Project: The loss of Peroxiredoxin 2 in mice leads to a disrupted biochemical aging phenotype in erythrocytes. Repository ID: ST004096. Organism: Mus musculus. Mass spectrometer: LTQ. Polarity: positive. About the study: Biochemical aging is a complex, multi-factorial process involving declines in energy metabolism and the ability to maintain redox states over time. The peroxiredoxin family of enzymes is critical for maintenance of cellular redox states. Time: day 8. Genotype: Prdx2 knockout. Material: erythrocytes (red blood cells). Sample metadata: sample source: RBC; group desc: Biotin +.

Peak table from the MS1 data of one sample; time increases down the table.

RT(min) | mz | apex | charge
6.08 | 586.1 | 3.9e4 | 1
6.08 | 427.2 | 3.7e4 | -
6.08 | 148.3 | 2.5e4 | -
6.08 | 662.6 | 2.3e4 | -
6.08 | 798.0 | 2.2e4 | -
6.08 | 437.2 | 2.2e4 | -
6.08 | 388.3 | 2.1e4 | -
6.08 | 872.8 | 1.8e4 | -
6.08 | 146.2 | 1.6e4 | -
6.08 | 345.1 | 1.4e4 | -
6.08 | 266.0 | 1.2e4 | -
6.08 | 666.3 | 9.2e3 | -
6.08 | 465.4 | 9.2e3 | -
6.08 | 137.2 | 9.2e3 | -
6.09 | 392.1 | 6.1e4 | -
6.09 | 390.4 | 5.2e4 | -
6.09 | 849.5 | 3.8e4 | -
6.09 | 427.0 | 2.9e4 | -
6.09 | 783.6 | 2.5e4 | -
6.09 | 879.2 | 1.3e4 | -
6.09 | 544.8 | 1.2e4 | -
6.09 | 658.4 | 1.1e4 | -
6.09 | 515.4 | 1.1e4 | -
6.09 | 868.4 | 9.8e3 | -
6.09 | 490.2 | 3.0e4 | -
6.09 | 423.3 | 2.9e4 | -
6.09 | 449.3 | 2.2e4 | -
6.09 | 839.7 | 2.0e4 | -
6.09 | 340.5 | 1.7e4 | -
6.09 | 572.3 | 1.5e4 | -
6.09 | 429.4 | 1.5e4 | -
6.09 | 358.2 | 1.4e4 | -
6.09 | 520.2 | 1.2e4 | -
6.09 | 252.1 | 1.1e4 | -
6.09 | 351.1 | 9.2e3 | -
6.10 | 431.4 | 7.0e4 | -
6.10 | 646.8 | 6.4e4 | 1
6.10 | 467.9 | 6.2e4 | -
6.10 | 832.4 | 5.4e4 | -
6.10 | 817.4 | 3.4e4 | -
6.10 | 847.1 | 3.2e4 | -
6.10 | 898.5 | 3.0e4 | -
6.10 | 902.5 | 2.3e4 | -
6.10 | 853.8 | 2.2e4 | -
6.10 | 703.5 | 2.2e4 | -
6.10 | 540.3 | 2.0e4 | -
6.10 | 310.3 | 2.0e4 | -
6.10 | 855.6 | 1.2e4 | -
6.10 | 370.2 | 1.1e4 | -
6.10 | 342.2 | 1.1e4 | -
6.10 | 963.9 | 9.4e3 | -
6.11 | 843.2 | 6.4e4 | 1
6.11 | 725.8 | 2.6e4 | -
6.11 | 721.7 | 2.0e4 | -
6.11 | 491.2 | 1.8e4 | -
6.11 | 237.2 | 1.7e4 | -
6.11 | 471.3 | 1.5e4 | -
6.11 | 890.2 | 1.3e4 | -
6.11 | 600.3 | 1.3e4 | -
6.11 | 548.2 | 1.2e4 | -
6.11 | 691.9 | 8.6e3 | -
6.11 | 681.0 | 4.3e4 | -
6.11 | 781.5 | 2.9e4 | -
6.11 | 900.4 | 2.6e4 | -
6.11 | 731.6 | 2.1e4 | -
6.11 | 922.2 | 2.1e4 | -
6.11 | 775.4 | 2.0e4 | 1
6.11 | 461.4 | 2.0e4 | -
6.11 | 311.2 | 2.0e4 | -
6.11 | 320.5 | 1.9e4 | -
6.11 | 228.2 | 1.9e4 | -
6.11 | 702.0 | 1.8e4 | -
6.11 | 366.3 | 1.7e4 | -
6.11 | 706.4 | 1.6e4 | -
6.11 | 725.0 | 1.5e4 | -
6.11 | 263.2 | 1.5e4 | -
6.11 | 521.6 | 1.4e4 | -
6.11 | 476.4 | 1.2e4 | -
6.11 | 558.2 | 1.1e4 | -
6.11 | 714.4 | 1.1e4 | -
6.12 | 681.5 | 5.9e4 | 1
6.12 | 332.7 | 3.8e4 | -
6.12 | 860.0 | 2.2e4 | -
6.12 | 270.2 | 2.2e4 | -
6.12 | 316.2 | 2.0e4 | -
6.12 | 704.7 | 2.0e4 | -
6.12 | 715.2 | 1.9e4 | -
6.12 | 267.2 | 1.9e4 | -
6.12 | 485.2 | 1.9e4 | -
6.12 | 709.5 | 1.5e4 | -
6.12 | 623.8 | 1.4e4 | -
6.12 | 500.3 | 1.3e4 | -
6.12 | 883.3 | 1.2e4 | -
6.12 | 692.4 | 1.2e4 | -
6.12 | 980.1 | 8.4e3 | -
6.12 | 644.9 | 8.2e3 | -
6.13 | 526.1 | 5.5e4 | -
6.13 | 322.5 | 3.4e4 | -
6.13 | 414.1 | 3.1e4 | -
6.13 | 305.0 | 2.9e4 | -
6.13 | 740.3 | 2.5e4 | -
6.13 | 334.8 | 2.5e4 | -
6.13 | 897.3 | 2.5e4 | -
6.13 | 442.3 | 2.0e4 | -
6.13 | 746.4 | 2.0e4 | -
6.13 | 704.1 | 1.4e4 | -
6.13 | 826.7 | 4.6e4 | -
6.13 | 638.1 | 4.3e4 | -
6.13 | 659.5 | 3.9e4 | -
6.13 | 895.8 | 2.9e4 | -
6.13 | 189.0 | 2.7e4 | -
6.13 | 346.2 | 1.8e4 | -
6.13 | 519.5 | 1.6e4 | -
6.13 | 347.1 | 1.3e4 | -
6.13 | 674.8 | 1.2e4 | -
6.13 | 882.6 | 1.1e4 | -
6.13 | 930.1 | 9.3e3 | -
6.13 | 575.6 | 8.0e3 | -
6.14 | 896.4 | 3.8e4 | 1
6.14 | 895.4 | 3.0e4 | -
6.14 | 393.3 | 2.8e4 | -
6.14 | 300.1 | 2.4e4 | -
6.14 | 849.3 | 2.3e4 | 1
6.14 | 745.5 | 2.1e4 | -
6.14 | 221.0 | 2.1e4 | -
6.14 | 921.4 | 2.0e4 | -
6.14 | 610.0 | 1.7e4 | -
6.14 | 352.4 | 1.6e4 | -
6.14 | 443.2 | 1.4e4 | -
6.14 | 873.0 | 1.4e4 | -
6.14 | 886.2 | 1.3e4 | -
6.14 | 474.6 | 1.2e4 | -
6.14 | 694.3 | 9.2e3 | -
6.15 | 326.7 | 6.8e4 | -
6.15 | 637.4 | 4.6e4 | -
6.15 | 616.2 | 3.1e4 | -
6.15 | 232.2 | 3.0e4 | -
6.15 | 824.5 | 2.8e4 | -
6.15 | 851.0 | 2.7e4 | -
6.15 | 320.0 | 2.4e4 | -
6.15 | 415.4 | 2.2e4 | -
6.15 | 695.3 | 2.0e4 | -
6.15 | 429.0 | 2.0e4 | -
6.15 | 253.1 | 1.7e4 | -
6.15 | 277.1 | 1.5e4 | -
6.15 | 883.7 | 1.5e4 | -
6.15 | 627.7 | 1.5e4 | -
6.15 | 511.0 | 1.2e4 | -
6.15 | 374.2 | 1.1e4 | -
6.15 | 578.9 | 1.1e4 | -
6.15 | 234.1 | 6.7e4 | -
6.15 | 329.9 | 5.9e4 | -
6.15 | 382.2 | 3.8e4 | -
6.15 | 899.7 | 3.1e4 | -
6.15 | 466.9 | 2.8e4 | -
6.15 | 489.4 | 2.7e4 | -
6.15 | 524.9 | 2.0e4 | -
6.15 | 214.1 | 1.9e4 | -
6.15 | 348.2 | 1.7e4 | -
6.15 | 481.0 | 1.7e4 | -
6.15 | 508.5 | 1.7e4 | -
6.15 | 260.1 | 1.4e4 | -
6.15 | 885.4 | 1.1e4 | -
6.16 | 877.3 | 3.2e4 | -
6.16 | 414.5 | 2.7e4 | -
6.16 | 536.0 | 2.2e4 | -
6.16 | 406.0 | 2.2e4 | -
6.16 | 595.9 | 2.1e4 | -
6.16 | 547.2 | 1.9e4 | -
6.16 | 564.3 | 1.8e4 | -
6.16 | 261.2 | 1.8e4 | -
6.16 | 799.6 | 1.7e4 | -
6.16 | 457.2 | 1.7e4 | -
6.16 | 925.6 | 1.6e4 | -
6.16 | 889.5 | 1.4e4 | -
6.16 | 380.2 | 1.4e4 | -
6.16 | 795.6 | 1.3e4 | -
6.16 | 532.3 | 1.2e4 | -
6.16 | 472.4 | 9.3e3 | -
6.17 | 593.6 | 6.5e4 | 1
6.17 | 831.5 | 4.5e4 | -
6.17 | 428.1 | 3.4e4 | -
6.17 | 432.4 | 3.3e4 | -
6.17 | 478.0 | 3.1e4 | -
6.17 | 313.2 | 3.1e4 | -
6.17 | 336.2 | 3.0e4 | -
6.17 | 405.2 | 3.0e4 | -
6.17 | 898.8 | 2.9e4 | -
6.17 | 333.9 | 2.7e4 | -
6.17 | 318.0 | 2.7e4 | -
6.17 | 509.5 | 2.6e4 | -
6.17 | 404.4 | 2.2e4 | -
6.17 | 872.5 | 2.1e4 | -
6.17 | 386.4 | 2.0e4 | -
6.17 | 363.1 | 2.0e4 | -
6.17 | 741.3 | 1.9e4 | -
6.17 | 901.5 | 1.7e4 | -
6.17 | 883.4 | 1.2e4 | -
6.17 | 116.2 | 1.1e4 | -
6.17 | 370.3 | 1.1e4 | -
6.17 | 571.5 | 6.6e4 | -
6.17 | 218.2 | 3.8e4 | -
6.17 | 803.5 | 3.6e4 | -
6.17 | 453.4 | 3.5e4 | -
6.17 | 508.2 | 2.7e4 | -
6.17 | 914.9 | 2.4e4 | -
6.17 | 663.9 | 1.8e4 | -
6.17 | 522.8 | 1.5e4 | -
6.17 | 512.3 | 1.5e4 | -
6.17 | 753.4 | 1.1e4 | -
6.17 | 371.1 | 1.1e4 | -
6.18 | 330.8 | 7.1e4 | -
6.18 | 278.3 | 5.3e4 | -
6.18 | 722.1 | 5.0e4 | -
6.18 | 400.4 | 3.4e4 | -
6.18 | 191.1 | 2.9e4 | -
6.18 | 688.8 | 2.7e4 | -
6.18 | 894.5 | 2.0e4 | -
6.18 | 554.2 | 1.9e4 | -
6.18 | 530.5 | 1.7e4 | -
6.18 | 687.6 | 1.6e4 | -
6.18 | 653.5 | 1.3e4 | -
6.18 | 462.3 | 1.1e4 | -
6.18 | 679.9 | 1.1e4 | -
6.19 | 549.5 | 7.1e4 | 1
6.19 | 304.6 | 5.9e4 | -
6.19 | 414.1 | 4.2e4 | -
6.19 | 323.4 | 3.9e4 | -
6.19 | 798.5 | 3.8e4 | -
6.19 | 240.2 | 3.1e4 | -
6.19 | 510.2 | 2.9e4 | -
6.19 | 319.7 | 2.8e4 | -
6.19 | 541.9 | 2.5e4 | -
6.19 | 233.2 | 2.4e4 | -
6.19 | 375.4 | 2.4e4 | -
6.19 | 495.1 | 2.3e4 | -
6.19 | 645.4 | 2.2e4 | -
6.19 | 684.2 | 2.1e4 | -
6.19 | 248.1 | 2.1e4 | -
6.19 | 429.3 | 2.0e4 | -
6.19 | 372.3 | 1.8e4 | -
6.19 | 494.6 | 1.8e4 | -
6.19 | 239.2 | 1.7e4 | -
6.19 | 841.4 | 1.6e4 | -
6.19 | 729.1 | 1.3e4 | -
6.19 | 463.4 | 1.2e4 | -
6.19 | 380.7 | 1.2e4 | -
6.19 | 632.7 | 1.2e4 | -
6.19 | 756.4 | 6.4e4 | 1
6.19 | 527.3 | 5.7e4 | -
6.19 | 689.4 | 3.7e4 | 1
6.19 | 308.1 | 3.3e4 | -
6.19 | 852.3 | 2.6e4 | -
6.19 | 317.4 | 2.6e4 | -
6.19 | 654.4 | 1.7e4 | -
6.19 | 448.2 | 1.6e4 | -
6.19 | 346.1 | 1.5e4 | -
6.19 | 771.3 | 1.5e4 | -
6.19 | 557.6 | 1.5e4 | -
6.19 | 276.2 | 1.4e4 | -
6.19 | 583.9 | 1.4e4 | -
6.19 | 162.0 | 1.4e4 | -
6.19 | 291.1 | 1.1e4 | -
6.19 | 105.1 | 1.1e4 | -
6.19 | 563.3 | 1.0e4 | -
6.20 | 408.4 | 4.1e4 | -
6.20 | 336.6 | 3.9e4 | -
6.20 | 415.9 | 3.7e4 | -
6.20 | 339.3 | 3.4e4 | -
6.20 | 283.1 | 3.2e4 | -
6.20 | 284.2 | 3.1e4 | -
6.20 | 389.4 | 2.9e4 | -
6.20 | 817.5 | 2.8e4 | -
6.20 | 720.1 | 2.6e4 | -
6.20 | 368.4 | 2.4e4 | -
6.20 | 533.6 | 2.2e4 | -
6.20 | 499.3 | 2.1e4 | -
6.20 | 381.3 | 2.1e4 | -
6.20 | 489.3 | 2.1e4 | -
6.20 | 544.2 | 1.9e4 | -
6.20 | 502.2 | 1.8e4 | -
6.20 | 252.2 | 1.5e4 | -
6.20 | 132.2 | 1.2e4 | -
6.20 | 640.2 | 1.2e4 | -
6.20 | 465.1 | 1.1e4 | -
6.20 | 705.2 | 1.1e4 | -
6.20 | 884.4 | 9.6e3 | -
6.21 | 804.0 | 6.7e4 | -
6.21 | 505.3 | 5.6e4 | 1
6.21 | 345.1 | 3.9e4 | -
6.21 | 507.5 | 3.3e4 | -
6.21 | 280.1 | 3.2e4 | -
6.21 | 836.4 | 2.9e4 | -
6.21 | 160.2 | 2.5e4 | -
6.21 | 367.3 | 2.2e4 | -
6.21 | 860.5 | 2.1e4 | -
6.21 | 447.3 | 2.1e4 | -
6.21 | 290.2 | 2.1e4 | -
6.21 | 870.3 | 2.0e4 | -
6.21 | 868.0 | 1.9e4 | -
6.21 | 700.4 | 1.5e4 | -
6.21 | 679.4 | 1.3e4 | -
6.21 | 541.1 | 1.2e4 | -
6.21 | 493.3 | 1.2e4 | -
6.21 | 279.1 | 6.1e4 | -
6.21 | 304.8 | 5.5e4 | -
6.21 | 223.1 | 5.2e4 | -
6.21 | 824.4 | 3.8e4 | -
6.21 | 271.1 | 3.6e4 | -
6.21 | 479.1 | 3.5e4 | -
6.21 | 839.3 | 3.2e4 | -
6.21 | 864.3 | 3.2e4 | 1
6.21 | 784.5 | 3.0e4 | -
6.21 | 838.4 | 2.9e4 | -
6.21 | 340.6 | 2.9e4 | -
6.21 | 446.3 | 2.8e4 | -
6.21 | 483.2 | 2.8e4 | -
6.21 | 415.2 | 2.7e4 | -
6.21 | 912.3 | 2.6e4 | -
6.21 | 843.5 | 2.4e4 | -
6.21 | 992.5 | 2.4e4 | -
6.21 | 553.1 | 2.3e4 | -
6.21 | 521.4 | 2.2e4 | -
6.21 | 235.1 | 2.2e4 | -
6.21 | 264.1 | 2.2e4 | -
6.21 | 556.4 | 2.1e4 | -
6.21 | 542.3 | 2.1e4 | -
6.21 | 376.2 | 2.0e4 | -
6.21 | 238.2 | 1.9e4 | -
6.21 | 744.6 | 1.4e4 | -
6.22 | 437.6 | 3.8e4 | -
6.22 | 377.3 | 3.8e4 | -
6.22 | 482.1 | 2.4e4 | -
6.22 | 368.5 | 2.3e4 | -
6.22 | 464.2 | 2.2e4 | -
6.22 | 334.4 | 2.1e4 | -
6.22 | 713.7 | 2.1e4 | -
6.22 | 344.0 | 1.9e4 | -
6.22 | 876.0 | 1.9e4 | -
6.22 | 555.4 | 1.8e4 | -
6.22 | 444.2 | 1.7e4 | -
6.22 | 724.6 | 1.6e4 | -
6.22 | 511.2 | 1.6e4 | -
6.22 | 275.2 | 1.5e4 | -
6.22 | 948.8 | 1.4e4 | -
6.23 | 305.9 | 3.8e4 | -
6.23 | 406.5 | 3.1e4 | -
6.23 | 268.1 | 3.1e4 | -
6.23 | 254.1 | 3.1e4 | -
6.23 | 318.5 | 2.6e4 | -
6.23 | 722.7 | 2.5e4 | -
6.23 | 495.3 | 2.4e4 | -
6.23 | 841.7 | 2.3e4 | -
6.23 | 922.5 | 2.3e4 | 1
6.23 | 746.7 | 1.9e4 | -
6.23 | 373.3 | 1.6e4 | -
6.23 | 500.2 | 1.3e4 | -
6.23 | 890.3 | 1.2e4 | -
6.23 | 143.2 | 1.2e4 | -
6.23 | 445.3 | 4.8e4 | -
6.23 | 862.3 | 4.2e4 | -
6.23 | 438.3 | 3.8e4 | -
6.23 | 484.2 | 3.6e4 | -
6.23 | 838.8 | 3.3e4 | -
6.23 | 760.2 | 2.6e4 | -
6.23 | 481.2 | 2.5e4 | -
6.23 | 523.4 | 2.3e4 | -
6.23 | 236.1 | 2.3e4 | -
6.23 | 803.0 | 1.7e4 | -
6.23 | 342.2 | 1.7e4 | -
6.23 | 538.1 | 1.7e4 | -
6.23 | 349.3 | 1.3e4 | -
6.24 | 860.1 | 6.8e4 | 1
6.24 | 439.0 | 5.5e4 | -
6.24 | 863.0 | 3.9e4 | -
6.24 | 320.7 | 3.5e4 | -
6.24 | 780.5 | 3.2e4 | 1
6.24 | 222.1 | 2.4e4 | -
6.24 | 531.1 | 2.3e4 | -
6.24 | 451.5 | 2.1e4 | -
6.24 | 552.5 | 2.1e4 | -
6.24 | 914.5 | 2.0e4 | -
6.24 | 497.2 | 1.9e4 | -
6.24 | 869.0 | 1.6e4 | -
6.24 | 492.8 | 1.5e4 | -
6.24 | 911.6 | 1.4e4 | -
6.24 | 537.0 | 1.4e4 | -
6.24 | 659.2 | 1.4e4 | -
6.25 | 810.3 | 5.0e4 | -
6.25 | 439.6 | 4.9e4 | -
6.25 | 468.1 | 4.1e4 | 1
6.25 | 586.1 | 4.0e4 | 1
6.25 | 808.5 | 3.7e4 | -
6.25 | 520.2 | 3.0e4 | 1
6.25 | 872.1 | 3.0e4 | -
6.25 | 361.5 | 2.1e4 | -
6.25 | 452.3 | 2.0e4 | -
6.25 | 449.3 | 1.8e4 | -
6.25 | 457.2 | 1.5e4 | -
6.25 | 921.5 | 1.5e4 | -
